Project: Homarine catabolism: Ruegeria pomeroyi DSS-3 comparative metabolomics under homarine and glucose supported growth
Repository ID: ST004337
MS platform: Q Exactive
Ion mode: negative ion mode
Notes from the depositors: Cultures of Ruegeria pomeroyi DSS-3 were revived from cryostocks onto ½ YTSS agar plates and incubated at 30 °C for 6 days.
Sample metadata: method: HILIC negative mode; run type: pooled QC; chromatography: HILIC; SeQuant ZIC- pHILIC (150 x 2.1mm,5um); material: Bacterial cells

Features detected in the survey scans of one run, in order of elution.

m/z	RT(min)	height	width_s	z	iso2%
115.006	0.67	3.9e4	21	-	-
67.029	0.70	7.5e4	17	-	-
138.030	0.70	3.8e4	20	-	-
84.027	0.70	3.3e4	33	-	-
297.153	0.72	3.5e4	9	-	-
272.883	0.72	3.4e4	34	-	-
61.027	0.77	3.9e4	8	-	-
78.918	0.77	3.5e4	9	-	-
135.055	0.79	5.5e4	24	-	-
119.024	0.79	4.3e4	12	-	-
225.089	0.79	4.1e4	17	-	-
474.286	0.82	3.8e4	66	-	-
337.331	0.82	3.7e4	36	-	-
227.432	0.82	3.5e4	6	-	-
160.051	0.84	4.3e4	45	-	-
61.004	0.84	4.0e4	28	-	-
162.959	0.85	6.3e4	57	-	-
89.013	0.85	4.0e4	32	-	-
98.035	0.85	3.9e4	12	-	-
78.966	0.87	4.1e4	18	-	-
101.059	0.89	1.2e5	69	-	-
135.030	0.89	3.6e4	25	-	-
227.428	0.89	3.4e4	5	-	-
61.007	0.89	3.4e4	7	-	-
133.059	0.90	3.8e4	13	-	-
166.015	0.92	3.3e4	9	-	-
171.102	0.93	4.1e4	32	-	-
156.996	0.93	4.1e4	28	-	-
96.976	0.97	1.1e5	28	-	-
164.034	0.97	4.0e4	65	-	-
188.939	0.98	6.2e4	15	-	-
194.939	0.98	3.8e4	24	-	-
132.019	0.98	3.7e4	21	-	-
77.968	0.98	3.5e4	37	-	-
166.957	1.03	4.7e4	51	-	-
241.217	1.08	3.4e4	59	-	-
236.124	1.10	3.3e4	24	-	-
183.067	1.12	3.3e4	24	-	-
170.996	1.13	4.8e4	51	-	-
225.089	1.15	4.9e4	9	-	-
184.062	1.15	4.4e4	14	-	-
133.040	1.15	4.0e4	35	-	-
99.055	1.15	3.5e4	13	-	-
773.533	1.16	1.0e5	7	1	-
672.487	1.16	7.7e4	8	-	-
686.503	1.16	6.0e4	7	-	-
656.493	1.18	4.7e4	6	-	-
129.029	1.19	3.7e4	35	-	-
190.073	1.21	4.1e4	11	-	-
165.040	1.23	7.7e4	10	-	-
859.379	1.23	5.7e4	8	-	-
239.059	1.23	5.5e4	13	-	-
479.069	1.23	5.1e4	18	-	-
265.157	1.24	5.8e4	6	-	-
742.539	1.24	5.1e4	8	-	-
683.276	1.24	5.0e4	12	1	-
597.421	1.24	3.7e4	10	-	-
611.255	1.26	2.4e5	13	1	-
426.967	1.26	2.2e5	11	-	-
481.035	1.27	9.1e4	10	-	-
465.039	1.27	8.7e4	10	-	-
429.073	1.27	7.9e4	10	-	-
415.057	1.27	7.2e4	12	-	-
265.148	1.29	2.2e5	11	1	-
381.021	1.29	4.5e4	12	-	-
227.400	1.29	3.8e4	7	-	-
445.034	1.30	4.3e4	10	-	-
115.050	1.30	3.7e4	21	-	-
445.068	1.30	3.7e4	8	-	-
379.076	1.32	5.1e4	11	-	-
539.380	1.32	4.8e4	13	-	-
567.229	1.33	3.3e5	16	-	-
417.022	1.33	2.2e5	9	-	-
365.060	1.33	1.8e5	10	-	-
315.064	1.33	1.8e5	9	-	-
401.027	1.33	1.4e5	10	-	-
99.019	1.33	1.3e5	17	-	-
301.048	1.35	3.3e5	7	1	-
337.015	1.35	1.0e5	9	-	-
239.067	1.35	4.8e4	9	-	-
151.062	1.35	4.6e4	11	-	-
108.038	1.35	4.6e4	6	-	-
150.030	1.35	4.6e4	38	-	-
94.029	1.35	4.3e4	17	-	-
164.082	1.35	4.0e4	20	-	-
160.062	1.35	4.0e4	4	-	-
317.009	1.37	3.4e4	6	-	-
293.176	1.38	2.6e5	18	1	-
353.010	1.38	2.1e5	8	-	-
287.032	1.38	1.5e5	7	-	-
568.232	1.38	1.1e5	14	-	-
224.056	1.38	8.0e4	6	-	-
168.988	1.38	7.2e4	6	-	-
61.016	1.38	6.9e4	8	-	-
381.055	1.38	6.6e4	10	-	-
61.014	1.38	6.4e4	16	-	-
481.338	1.38	6.1e4	15	-	-
387.169	1.38	5.1e4	9	-	-
349.202	1.38	3.9e4	10	-	-
539.234	1.38	3.4e4	16	-	-
237.035	1.40	1.8e5	7	-	-
423.296	1.40	8.2e4	16	-	-
241.144	1.40	7.9e4	8	-	-
277.144	1.40	3.4e4	11	-	-
567.265	1.40	3.3e4	10	-	-
227.394	1.41	3.7e4	5	-	-
110.043	1.41	3.6e4	45	-	-
197.154	1.43	5.4e4	8	-	-
193.107	1.43	4.4e4	22	-	-
343.155	1.43	3.4e4	11	-	-
273.003	1.44	8.2e4	8	-	-
227.165	1.44	5.9e4	13	-	-
251.051	1.44	4.7e4	6	-	-
329.139	1.44	4.4e4	22	-	-
345.170	1.44	3.7e4	15	-	-
391.125	1.44	3.5e4	7	-	-
401.088	1.46	1.2e5	12	1	-
329.127	1.46	4.9e4	6	-	-
203.013	1.46	4.0e4	5	-	-
269.139	1.46	3.8e4	9	-	-
331.155	1.46	3.8e4	13	-	-
345.134	1.46	3.6e4	7	-	-
315.160	1.46	3.5e4	7	-	-
118.991	1.47	4.6e4	5	-	-
162.981	1.49	9.9e4	7	-	-
319.103	1.49	9.1e4	6	-	-
213.149	1.49	6.4e4	11	-	-
187.133	1.49	4.3e4	13	-	-
207.066	1.49	3.8e4	9	-	-
171.138	1.50	1.6e5	11	-	-
365.254	1.50	8.6e4	16	-	-
317.043	1.50	4.1e4	16	-	-
347.186	1.50	4.0e4	13	-	-
248.080	1.52	1.5e5	20	-	-
214.081	1.52	1.2e5	17	-	-
267.124	1.52	3.9e4	15	-	-
173.117	1.53	1.4e5	7	-	-
229.144	1.53	3.8e4	7	-	-
67.029	1.55	6.9e4	6	-	-
78.966	1.55	3.5e4	30	-	-
211.133	1.55	3.4e4	12	-	-
199.133	1.56	2.9e5	10	-	-
173.082	1.56	1.0e5	8	-	-
253.144	1.56	5.2e4	18	-	-
313.145	1.56	5.1e4	14	-	-
221.081	1.56	4.8e4	16	-	-
312.146	1.56	4.3e4	20	-	-
61.027	1.56	3.7e4	9	-	-
160.062	1.56	3.7e4	7	-	-
227.389	1.56	3.6e4	11	-	-
130.040	1.58	2.0e5	5	-	-
288.997	1.58	1.9e5	9	-	-
131.035	1.58	1.8e5	7	-	-
90.009	1.58	9.6e4	5	-	-
61.036	1.58	8.3e4	19	-	-
119.060	1.58	7.9e4	5	-	-
116.024	1.58	6.9e4	6	-	-
198.078	1.58	6.7e4	6	-	-
172.062	1.58	6.6e4	15	-	-
89.013	1.58	5.9e4	7	-	-
174.078	1.58	5.1e4	11	-	-
190.073	1.58	5.1e4	9	-	-
119.024	1.58	4.7e4	13	-	-
160.051	1.58	4.7e4	5	-	-
210.078	1.58	4.6e4	19	-	-
135.055	1.58	4.5e4	24	-	-
173.005	1.58	4.4e4	8	-	-
211.281	1.58	3.7e4	18	-	-
157.011	1.58	3.7e4	6	-	-
305.197	1.58	3.4e4	15	-	-
145.051	1.59	3.4e5	10	-	-
68.013	1.59	3.3e5	7	-	-
120.055	1.59	3.0e5	10	-	-
121.051	1.59	2.3e5	6	-	-
65.997	1.59	2.3e5	13	-	-
134.035	1.59	2.3e5	11	-	-
99.019	1.59	2.1e5	4	-	-
136.050	1.59	2.0e5	10	-	-
148.051	1.59	2.0e5	7	-	-
133.051	1.59	2.0e5	6	-	-
138.066	1.59	2.0e5	6	-	-
163.062	1.59	1.9e5	9	-	-
66.008	1.59	1.8e5	6	-	-
157.051	1.59	1.8e5	5	-	-
150.066	1.59	1.8e5	18	-	-
171.067	1.59	1.7e5	11	-	-
118.040	1.59	1.6e5	11	-	-
159.067	1.59	1.6e5	10	-	-
147.067	1.59	1.5e5	11	-	-
122.035	1.59	1.5e5	7	-	-
107.024	1.59	1.4e5	6	-	-
186.078	1.59	1.3e5	12	-	-
175.062	1.59	1.1e5	5	-	-
69.008	1.59	1.1e5	9	-	-
108.055	1.59	1.1e5	11	-	-
76.987	1.59	1.1e5	5	-	-
111.019	1.59	1.1e5	7	-	-
146.071	1.59	1.0e5	7	-	-
96.055	1.59	9.3e4	10	-	-
108.019	1.59	9.3e4	6	-	-
